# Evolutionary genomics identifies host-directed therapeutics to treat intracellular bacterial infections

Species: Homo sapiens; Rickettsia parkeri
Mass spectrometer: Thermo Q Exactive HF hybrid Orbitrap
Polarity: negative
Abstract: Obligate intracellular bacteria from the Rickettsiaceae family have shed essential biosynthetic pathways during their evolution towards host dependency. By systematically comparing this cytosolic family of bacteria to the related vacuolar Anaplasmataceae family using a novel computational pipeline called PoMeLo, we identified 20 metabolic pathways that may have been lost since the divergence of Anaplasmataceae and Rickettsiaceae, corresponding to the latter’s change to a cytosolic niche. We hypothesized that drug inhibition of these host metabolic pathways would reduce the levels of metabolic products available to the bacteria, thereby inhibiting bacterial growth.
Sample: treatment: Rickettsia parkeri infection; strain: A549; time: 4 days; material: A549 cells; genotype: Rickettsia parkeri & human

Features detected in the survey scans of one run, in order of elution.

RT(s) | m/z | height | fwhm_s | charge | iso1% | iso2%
144 | 299.0683 | 1.2e5 | 14 | - | - | -
145 | 103.0400 | 5.6e5 | 14 | - | - | -
145 | 289.0395 | 1.6e5 | 13 | - | - | -
145 | 269.0546 | 1.6e5 | 17 | - | - | -
145 | 232.0179 | 1.4e5 | 9 | - | - | -
145 | 102.9487 | 1.6e5 | 37 | - | - | -
145 | 92.9279 | 1.5e5 | 21 | - | - | -
146 | 192.9286 | 1.3e5 | 24 | - | - | -
147 | 135.0104 | 1.7e5 | 3 | - | - | -
147 | 102.9568 | 1.7e5 | 32 | - | - | -
147 | 267.0576 | 4.3e5 | 18 | - | - | -
147 | 158.0822 | 2.6e5 | 12 | - | - | -
147 | 172.0073 | 2.2e5 | 11 | - | - | -
148 | 128.0175 | 1.1e6 | 11 | - | - | -
148 | 221.9028 | 1.7e5 | 18 | - | - | -
149 | 183.0911 | 1.3e5 | 3 | - | - | -
150 | 129.0556 | 9.6e5 | 8 | - | - | -
150 | 164.8360 | 8.4e5 | 38 | - | - | -
150 | 187.0611 | 4.0e5 | 4 | - | - | -
150 | 90.9876 | 2.3e5 | 11 | - | - | -
150 | 268.0602 | 2.0e5 | 14 | - | - | -
150 | 140.9860 | 1.8e5 | 23 | - | - | -
150 | 183.0723 | 1.4e5 | 6 | - | - | -
150 | 94.9250 | 1.3e5 | 16 | - | - | -
150 | 299.8291 | 1.3e5 | 13 | - | - | -
150 | 115.0148 | 1.1e5 | 25 | - | - | -
150 | 301.8260 | 1.0e5 | 13 | - | - | -
152 | 183.0747 | 1.7e5 | 3 | - | - | -
152 | 134.0141 | 1.5e5 | 4 | - | - | -
153 | 183.0375 | 3.3e5 | 7 | - | - | -
153 | 91.0064 | 1.3e5 | 14 | - | - | -
153 | 129.0557 | 1.1e6 | 4 | - | - | -
154 | 105.0171 | 1.2e6 | 3 | - | - | -
154 | 133.0120 | 3.8e5 | 4 | - | - | -
154 | 132.0155 | 1.4e5 | 3 | - | - | -
155 | 183.1291 | 3.1e5 | 6 | - | - | -
155 | 90.9885 | 1.8e5 | 2 | - | - | -
155 | 197.0566 | 1.3e5 | 11 | - | - | -
155 | 94.9950 | 4.9e5 | 18 | - | - | -
155 | 202.1084 | 3.3e5 | 12 | - | - | -
156 | 126.9358 | 1.2e5 | 11 | - | - | -
156 | 131.0348 | 8.9e5 | 2 | - | - | -
157 | 150.0262 | 2.6e5 | 5 | - | - | -
157 | 112.9633 | 1.1e5 | 11 | - | - | -
157 | 229.8818 | 9.9e4 | 9 | - | - | -
158 | 135.0106 | 1.3e6 | 8 | - | - | -
158 | 183.1291 | 3.0e5 | 3 | 1 | 10 | -
158 | 91.0200 | 2.3e5 | 10 | - | - | -
158 | 354.0523 | 1.7e5 | 25 | - | - | -
158 | 124.9817 | 1.3e5 | 14 | - | - | -
159 | 342.0877 | 2.4e5 | 9 | - | - | -
159 | 183.0346 | 2.3e5 | 2 | - | - | -
159 | 246.0613 | 1.0e5 | 21 | - | - | -
160 | 104.0208 | 1.0e6 | 6 | - | - | -
160 | 134.0141 | 3.1e5 | 18 | - | - | -
161 | 150.0262 | 3.7e5 | 6 | - | - | -
161 | 218.0662 | 1.9e5 | 21 | - | - | -
162 | 182.0459 | 1.4e5 | 11 | - | - | -
162 | 200.0557 | 2.1e5 | 19 | - | - | -
162 | 380.1310 | 1.1e5 | 27 | - | - | -
163 | 353.0490 | 8.0e5 | 32 | - | - | -
163 | 242.0469 | 3.7e5 | 31 | 1 | 11 | -
163 | 132.0156 | 3.5e5 | 11 | - | - | -
163 | 183.0376 | 3.3e5 | 8 | 1 | 10 | -
163 | 179.0143 | 2.8e5 | 41 | - | - | -
163 | 299.9321 | 2.4e5 | 16 | - | - | -
163 | 338.8947 | 2.1e5 | 9 | - | - | -
163 | 319.9897 | 1.9e5 | 32 | - | - | -
163 | 223.0204 | 1.3e5 | 50 | - | - | -
163 | 227.0130 | 1.3e5 | 8 | - | - | -
163 | 112.9635 | 1.3e5 | 7 | - | - | -
163 | 128.9968 | 1.1e5 | 71 | - | - | -
163 | 146.9874 | 1.1e5 | 15 | - | - | -
163 | 128.9595 | 1.0e5 | 14 | - | - | -
163 | 89.0244 | 9.1e5 | 36 | - | - | -
163 | 334.9011 | 7.0e5 | 9 | 1 | 9 | 88
163 | 229.0288 | 6.7e5 | 10 | 1 | 10 | -
163 | 147.0662 | 4.8e5 | 6 | 1 | 7 | -
163 | 87.0451 | 2.5e5 | 5 | - | - | -
163 | 158.8466 | 1.9e5 | 31 | - | - | -
163 | 301.9291 | 1.8e5 | 10 | - | - | -
163 | 183.0747 | 1.3e5 | 3 | - | - | -
163 | 82.9542 | 1.2e5 | 16 | - | - | -
163 | 291.8766 | 9.6e4 | 5 | - | - | -
165 | 104.0208 | 1.2e6 | 6 | - | - | -
165 | 210.0361 | 1.2e5 | 17 | - | - | -
166 | 113.9888 | 1.5e5 | 65 | - | - | -
166 | 248.0610 | 1.3e5 | 11 | - | - | -
166 | 113.0081 | 1.1e5 | 8 | - | - | -
166 | 174.1023 | 1.0e5 | 7 | - | - | -
166 | 166.8331 | 9.8e4 | 32 | - | - | -
166 | 142.9907 | 1.5e5 | 32 | - | - | -
167 | 151.0226 | 8.6e5 | 13 | - | - | -
167 | 279.0874 | 2.2e5 | 14 | - | - | -
167 | 205.0502 | 9.2e5 | 10 | - | - | -
167 | 191.0732 | 5.2e5 | 8 | 1 | 7 | -
167 | 280.0838 | 3.3e5 | 14 | - | - | -
167 | 161.0432 | 3.3e5 | 11 | - | - | -
167 | 128.0175 | 2.3e5 | 11 | - | - | -
167 | 203.0575 | 1.6e5 | 10 | - | - | -
167 | 189.0382 | 1.5e5 | 9 | - | - | -
168 | 204.0539 | 6.3e5 | 11 | - | - | -
168 | 140.9938 | 4.8e5 | 37 | - | - | -
168 | 87.0087 | 3.5e5 | 5 | - | - | -
168 | 233.0453 | 2.0e5 | 9 | - | - | -
168 | 323.0135 | 1.5e5 | 24 | - | - | -
168 | 190.0767 | 1.2e5 | 8 | - | - | -
168 | 117.0000 | 1.1e5 | 19 | - | - | -
169 | 145.0312 | 2.2e5 | 11 | - | - | -
169 | 160.0469 | 1.7e5 | 11 | - | - | -
170 | 177.0767 | 2.7e5 | 5 | - | - | -
170 | 140.9860 | 1.7e5 | 19 | - | - | -
170 | 157.0505 | 1.6e5 | 6 | - | - | -
170 | 130.0171 | 1.3e5 | 34 | - | - | -
170 | 304.0512 | 1.2e5 | 10 | - | - | -
171 | 151.0226 | 1.1e6 | 5 | - | - | -
171 | 133.0120 | 1.1e6 | 35 | - | - | -
171 | 203.0212 | 7.1e5 | 29 | - | - | -
171 | 144.9917 | 6.2e5 | 135 | - | - | -
171 | 159.0083 | 6.1e5 | 27 | - | - | -
171 | 183.0373 | 5.3e5 | 2 | - | - | -
171 | 219.0273 | 3.6e5 | 17 | - | - | -
171 | 176.9979 | 3.3e5 | 117 | - | - | -
171 | 241.0104 | 2.6e5 | 15 | - | - | -
171 | 131.0135 | 2.2e5 | 23 | - | - | -
171 | 178.0180 | 2.1e5 | 40 | - | - | -
171 | 127.0012 | 2.1e5 | 55 | - | - | -
171 | 358.1491 | 2.1e5 | 16 | 1 | 20 | -
171 | 263.0343 | 1.9e5 | 15 | - | - | -
171 | 232.0489 | 1.5e5 | 13 | - | - | -
171 | 249.0572 | 1.4e5 | 11 | - | - | -
171 | 305.0478 | 1.3e5 | 12 | - | - | -
171 | 155.0019 | 1.0e5 | 12 | - | - | -
171 | 261.0415 | 1.7e5 | 23 | - | - | -
172 | 87.0087 | 2.7e5 | 4 | - | - | -
174 | 151.0226 | 1.1e6 | 19 | - | - | -
174 | 132.0156 | 5.3e5 | 26 | - | - | -
174 | 139.9974 | 2.3e5 | 38 | - | - | -
174 | 183.0356 | 8.1e5 | 6 | - | - | -
174 | 183.0670 | 1.6e5 | 13 | - | - | -
174 | 183.0378 | 8.1e5 | 2 | - | - | -
174 | 308.9549 | 1.9e5 | 15 | - | - | -
174 | 310.9521 | 1.4e5 | 13 | - | - | -
174 | 346.9240 | 1.4e5 | 10 | - | - | -
175 | 150.0262 | 5.9e5 | 28 | - | - | -
175 | 246.0780 | 1.3e5 | 13 | - | - | -
176 | 158.0120 | 3.9e5 | 25 | - | - | -
176 | 270.0999 | 3.4e5 | 13 | 1 | 15 | 29
176 | 217.0346 | 2.6e5 | 17 | - | - | -
176 | 323.0771 | 2.0e5 | 13 | - | - | -
176 | 202.0191 | 1.4e5 | 23 | - | - | -
176 | 457.0684 | 9.8e4 | 8 | - | - | -
176 | 343.9239 | 1.1e6 | 10 | 1 | 12 | 96
176 | 289.1068 | 1.1e6 | 12 | 1 | 8 | 8
176 | 251.0697 | 7.0e5 | 15 | - | - | -
176 | 389.1540 | 6.1e5 | 9 | 1 | 19 | -
176 | 249.0210 | 5.5e5 | 23 | - | - | -
176 | 241.0409 | 5.5e5 | 15 | - | - | -
176 | 226.0929 | 4.4e5 | 10 | 1 | 13 | 35
176 | 347.9180 | 3.1e5 | 10 | - | - | -
176 | 87.0087 | 3.0e5 | 3 | - | - | -
176 | 262.0379 | 2.9e5 | 22 | - | - | -
176 | 415.1705 | 2.5e5 | 13 | 1 | 26 | -
176 | 184.0799 | 2.2e5 | 10 | - | - | -
176 | 88.0088 | 2.0e5 | 47 | - | - | -
176 | 297.0923 | 1.8e5 | 10 | - | - | -
176 | 301.9815 | 1.7e5 | 9 | - | - | -
176 | 296.0962 | 1.6e5 | 7 | - | - | -
176 | 283.0078 | 1.6e5 | 9 | - | - | -
176 | 221.0260 | 1.6e5 | 22 | - | - | -
176 | 349.0736 | 1.2e5 | 12 | - | - | -
176 | 271.0963 | 7.4e5 | 12 | 1 | 13 | -
176 | 218.0308 | 4.6e5 | 24 | - | - | -
176 | 288.1104 | 4.5e5 | 13 | - | - | -
176 | 329.0129 | 3.3e5 | 13 | 1 | 22 | -
176 | 209.0786 | 2.4e5 | 10 | - | - | -
176 | 243.0379 | 2.1e5 | 15 | - | - | -
176 | 203.0154 | 1.4e5 | 21 | - | - | -
176 | 467.0968 | 1.1e5 | 10 | - | - | -
176 | 306.0452 | 9.9e4 | 10 | - | - | -
177 | 61.0101 | 1.8e5 | 34 | - | - | -
177 | 103.0244 | 2.1e5 | 30 | - | - | -
178 | 318.9835 | 1.2e5 | 15 | - | - | -
178 | 145.0505 | 4.0e5 | 21 | - | - | -
179 | 183.1285 | 7.7e5 | 3 | 1 | 10 | -
179 | 91.0202 | 2.0e5 | 3 | - | - | -
179 | 134.0142 | 3.5e5 | 28 | - | - | -
179 | 252.0731 | 9.7e4 | 15 | - | - | -
179 | 90.9883 | 2.3e5 | 2 | - | - | -
180 | 187.0611 | 1.3e5 | 9 | - | - | -
180 | 128.0352 | 2.6e5 | 37 | - | - | -
180 | 247.0283 | 2.0e5 | 21 | - | - | -
180 | 113.0070 | 1.0e5 | 11 | - | - | -
181 | 183.0922 | 3.1e5 | 4 | - | - | -
182 | 89.0052 | 8.5e5 | 46 | - | - | -
182 | 248.0245 | 5.5e5 | 23 | - | - | -
182 | 358.1128 | 4.7e5 | 10 | 1 | 21 | -
182 | 280.0475 | 1.9e5 | 16 | - | - | -
182 | 200.9981 | 1.0e5 | 35 | - | - | -
182 | 351.0086 | 1.0e5 | 8 | - | - | -
